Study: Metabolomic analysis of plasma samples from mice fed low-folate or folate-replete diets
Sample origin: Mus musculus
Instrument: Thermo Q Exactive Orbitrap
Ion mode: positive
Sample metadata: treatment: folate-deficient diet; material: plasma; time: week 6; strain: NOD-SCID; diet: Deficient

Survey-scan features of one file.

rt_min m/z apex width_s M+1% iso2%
14.85 673.229 5.0e5 114 - -
14.85 788.612 6.3e4 20 - -
14.85 251.000 6.0e4 21 - -
14.85 274.944 5.8e4 7 - -
14.87 121.028 7.8e4 158 - -
14.89 192.131 5.8e4 16 - -
15.09 290.087 1.9e5 127 - -
15.11 839.643 8.9e4 10 - -
15.17 218.936 6.9e4 91 - -
15.17 140.959 5.8e4 12 - -
15.21 940.167 8.3e4 11 - -
15.32 391.960 1.2e5 180 - -
15.32 331.002 6.0e4 18 - -
15.32 240.142 5.9e4 12 - -
15.36 208.154 6.3e4 62 - -
15.36 154.086 5.8e4 15 - -
15.38 400.887 1.1e5 203 - -
15.40 308.098 8.1e4 77 - -
15.44 139.018 9.1e4 238 - -
15.46 126.055 6.8e4 85 - -
15.46 84.081 6.2e4 11 - -
15.48 167.034 5.9e4 23 - -
15.50 462.146 6.7e4 19 - -
15.52 96.957 6.6e4 38 - -
15.60 396.915 1.6e5 186 - -
15.60 80.049 6.1e4 37 - -
15.60 151.097 6.1e4 10 - -
15.62 97.991 1.4e5 307 - -
15.62 82.014 5.6e4 77 - -
15.66 251.047 6.7e4 13 - -
15.74 262.888 4.9e5 18 - -
15.76 284.870 2.7e5 19 - -
15.76 331.002 7.4e4 44 - -
15.76 163.075 6.8e4 97 - -
15.76 308.090 6.5e4 21 - -
15.76 87.044 6.2e4 16 - -
15.76 213.160 5.6e4 13 - -
15.78 306.852 1.0e5 19 - -
15.78 170.118 5.7e4 11 - -
15.80 257.933 7.0e5 17 - -
15.80 342.854 1.1e5 16 - -
15.84 212.177 9.6e4 74 - -
15.86 822.274 7.1e4 11 - -
15.88 337.899 2.2e5 19 - -
15.88 226.180 7.9e4 222 - -
15.92 212.013 1.1e5 74 - -
15.92 212.081 1.1e5 11 - -
15.95 462.146 5.7e4 28 - -
15.97 213.094 1.9e5 94 - -
15.97 220.925 5.8e4 23 - -
15.99 212.127 6.9e4 16 - -
16.01 251.000 6.8e4 60 - -
16.01 140.118 5.9e4 24 - -
16.03 189.148 6.8e4 39 - -
16.07 297.960 6.0e4 28 - -
16.13 212.177 1.2e5 34 - -
16.15 86.060 1.4e5 159 - -
16.17 104.071 3.9e5 157 - -
16.17 172.116 1.4e5 193 - -
16.17 351.937 1.2e5 114 - -
16.17 378.900 7.5e4 105 - -
16.17 257.967 6.2e4 50 - -
16.17 105.954 5.9e4 10 - -
16.17 109.076 5.9e4 6 - -
16.23 145.986 9.3e4 194 - -
16.23 166.975 6.8e4 26 - -
16.25 137.096 5.9e4 35 - -
16.25 192.131 5.9e4 24 - -
16.29 212.084 2.4e5 116 - -
16.29 212.109 1.1e5 71 - -
16.31 274.931 1.4e5 22 - -
16.31 352.909 9.0e4 130 - -
16.31 198.112 6.7e4 7 - -
16.31 240.142 6.7e4 45 - -
16.33 215.094 1.5e5 156 - -
16.33 212.081 1.3e5 12 - -
16.33 208.191 8.2e4 181 - -
16.33 212.112 5.9e4 22 - -
16.33 420.332 5.7e4 15 - -
16.35 194.118 2.3e5 165 - -
16.35 165.088 9.4e4 153 - -
16.35 218.936 7.4e4 102 - -
16.37 277.199 7.7e4 148 - -
16.37 133.097 5.9e4 21 - -
16.39 189.113 1.0e5 202 - -
16.41 166.097 1.7e5 306 - -
16.41 150.027 1.6e5 270 - -
16.41 212.081 1.1e5 24 - -
16.41 219.195 6.3e4 32 - -
16.41 105.954 5.8e4 19 - -
16.43 205.086 1.2e5 189 - -
16.43 149.060 1.0e5 259 - -
16.45 156.077 2.8e5 157 - -
16.45 161.096 7.1e4 84 - -
16.45 156.138 6.5e4 49 - -
16.47 239.139 4.2e5 246 - -
16.47 382.876 1.3e5 208 - -
16.49 170.117 7.2e4 94 - -
16.49 109.076 7.1e4 13 - -
16.51 913.362 9.6e4 16 - -
16.53 136.950 7.1e4 13 - -
16.53 82.014 6.1e4 46 - -
16.55 420.318 2.4e5 524 - -
16.55 452.880 1.1e5 154 - -
16.55 142.086 7.8e4 152 - -
16.57 375.937 1.1e5 146 - -
16.63 126.066 6.3e4 11 - -
16.69 212.128 6.5e4 15 - -
16.73 233.967 9.4e4 163 - -
16.73 130.159 8.8e4 163 - -
16.73 318.938 8.4e4 180 - -
16.76 311.944 1.1e5 151 - -
16.80 212.178 1.2e5 27 - -
16.82 126.055 7.0e4 61 - -
16.84 212.109 1.1e5 39 - -
16.86 261.121 1.5e5 163 - -
16.86 249.185 6.3e4 43 - -
16.90 276.195 3.4e5 200 - -
16.90 96.957 6.9e4 96 - -
16.94 674.231 6.6e4 45 - -
16.94 197.017 5.8e4 22 - -
16.96 322.910 1.0e5 196 - -
16.96 207.124 6.9e4 119 - -
16.98 168.069 3.1e5 134 - -
16.98 173.137 8.4e4 151 - -
16.98 163.075 6.3e4 47 - -
17.02 327.008 2.5e5 361 - -
17.02 212.112 5.7e4 10 - -
17.04 209.069 7.4e4 104 - -
17.06 109.101 1.6e5 152 - -
17.06 105.954 6.8e4 42 - -
17.08 194.085 2.9e5 159 - -
17.08 304.899 1.4e5 210 - -
17.10 140.959 6.7e4 23 - -
17.14 329.005 2.1e5 360 - -
17.14 462.146 7.0e4 23 - -
17.14 251.047 6.9e4 10 - -
17.16 235.913 1.8e5 129 - -
17.16 173.154 1.4e5 319 - -
17.16 212.081 1.3e5 39 - -
17.16 278.903 1.0e5 206 - -
17.16 352.921 9.8e4 171 - -
17.16 173.117 9.7e4 174 - -
17.16 129.066 6.5e4 81 - -
17.16 126.066 6.3e4 19 - -
17.18 198.001 1.1e5 165 - -
17.18 137.096 8.3e4 38 - -
17.18 87.044 6.0e4 18 - -
17.20 195.123 6.8e4 52 - -
17.22 212.177 1.2e5 38 - -
17.22 353.207 6.5e4 18 - -
17.24 212.086 2.8e5 149 - -
17.24 257.149 1.3e5 140 - -
17.24 241.154 1.2e5 153 - -
17.24 139.050 1.1e5 143 - -
17.24 125.107 8.6e4 166 - -
17.24 161.096 7.1e4 46 - -
17.24 203.053 7.0e4 74 - -
17.24 167.034 6.6e4 23 - -
17.24 213.160 6.3e4 33 - -
17.26 162.929 1.2e5 75 - -
17.26 128.071 8.4e4 220 - -
17.26 331.002 8.4e4 57 - -
17.26 189.148 6.3e4 38 - -
17.26 208.154 6.1e4 51 - -
17.26 97.040 5.8e4 13 - -
17.28 230.140 2.8e5 325 - -
17.28 193.095 2.2e5 130 - -
17.28 213.094 1.8e5 40 - -
17.28 202.069 6.6e4 41 - -
17.30 154.044 9.0e4 143 - -
17.30 236.081 6.0e4 41 - -
17.32 378.900 6.5e4 6 - -
17.32 421.173 6.3e4 43 - -
17.38 212.106 2.8e5 160 - -
17.40 214.099 3.1e5 162 - -
17.40 374.903 2.2e5 102 - -
17.40 251.054 1.8e5 114 - -
17.40 300.885 8.3e4 41 - -
17.40 162.076 7.3e4 226 - -
17.40 404.858 6.7e4 28 - -
17.42 244.932 1.0e5 73 - -
17.42 212.078 6.9e4 12 - -
17.44 438.841 8.8e4 73 - -
17.44 344.892 7.6e4 32 - -
17.46 212.109 1.1e5 35 - -
17.48 121.966 2.0e5 277 - -
17.48 378.901 6.0e4 7 - -
17.50 233.915 2.0e5 127 - -
17.50 421.173 6.6e4 19 - -
17.50 137.096 5.9e4 16 - -
17.52 445.164 2.5e5 92 - -
17.52 82.014 5.7e4 21 - -
17.54 151.096 6.3e4 16 - -
17.58 274.944 9.0e4 123 - -
17.58 434.334 8.4e4 291 - -
17.58 202.068 7.4e4 24 - -
17.58 136.950 7.3e4 62 - -
17.61 252.048 1.9e5 109 - -
17.61 240.142 6.6e4 75 - -
